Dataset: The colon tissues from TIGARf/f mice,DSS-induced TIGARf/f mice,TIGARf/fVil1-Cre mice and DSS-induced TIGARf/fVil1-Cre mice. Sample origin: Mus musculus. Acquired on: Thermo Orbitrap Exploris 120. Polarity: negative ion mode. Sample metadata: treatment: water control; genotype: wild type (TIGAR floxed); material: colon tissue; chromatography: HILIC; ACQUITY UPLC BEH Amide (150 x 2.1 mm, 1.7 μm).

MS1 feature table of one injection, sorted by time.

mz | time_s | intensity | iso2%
259.9869 | 59 | 4.1e5 | -
443.1357 | 59 | 3.6e5 | -
156.9909 | 59 | 3.6e5 | -
190.8593 | 59 | 3.5e5 | -
475.2384 | 59 | 3.4e5 | -
507.3149 | 59 | 3.4e5 | -
379.1429 | 59 | 3.2e5 | -
208.9584 | 59 | 2.9e5 | -
241.0564 | 59 | 2.9e5 | -
555.3181 | 59 | 2.8e5 | -
371.0658 | 59 | 2.6e5 | -
82.0567 | 59 | 2.5e5 | -
557.4053 | 59 | 9.9e5 | -
169.8774 | 59 | 6.7e5 | -
240.0589 | 59 | 6.0e5 | -
234.1500 | 59 | 5.1e5 | -
726.5081 | 59 | 4.5e5 | -
91.0302 | 59 | 4.3e5 | -
383.1555 | 59 | 4.2e5 | -
174.9068 | 59 | 3.8e5 | -
383.1698 | 59 | 3.5e5 | -
299.0262 | 59 | 3.4e5 | -
203.0740 | 59 | 3.0e5 | -
242.1759 | 59 | 3.0e5 | -
224.0565 | 59 | 2.9e5 | -
273.1342 | 59 | 2.8e5 | -
171.8743 | 59 | 2.2e5 | -
261.8128 | 59 | 6.1e5 | -
183.0128 | 59 | 5.0e5 | -
195.1390 | 59 | 4.4e5 | -
423.1613 | 59 | 3.6e5 | -
247.8923 | 59 | 2.4e5 | -
188.0023 | 59 | 9.4e5 | -
526.2808 | 59 | 8.7e5 | -
259.8133 | 59 | 6.6e5 | -
489.1902 | 59 | 6.3e5 | -
134.8947 | 59 | 5.2e5 | -
513.3099 | 59 | 5.0e5 | -
144.8663 | 59 | 2.8e5 | -
420.2750 | 60 | 3.3e5 | -
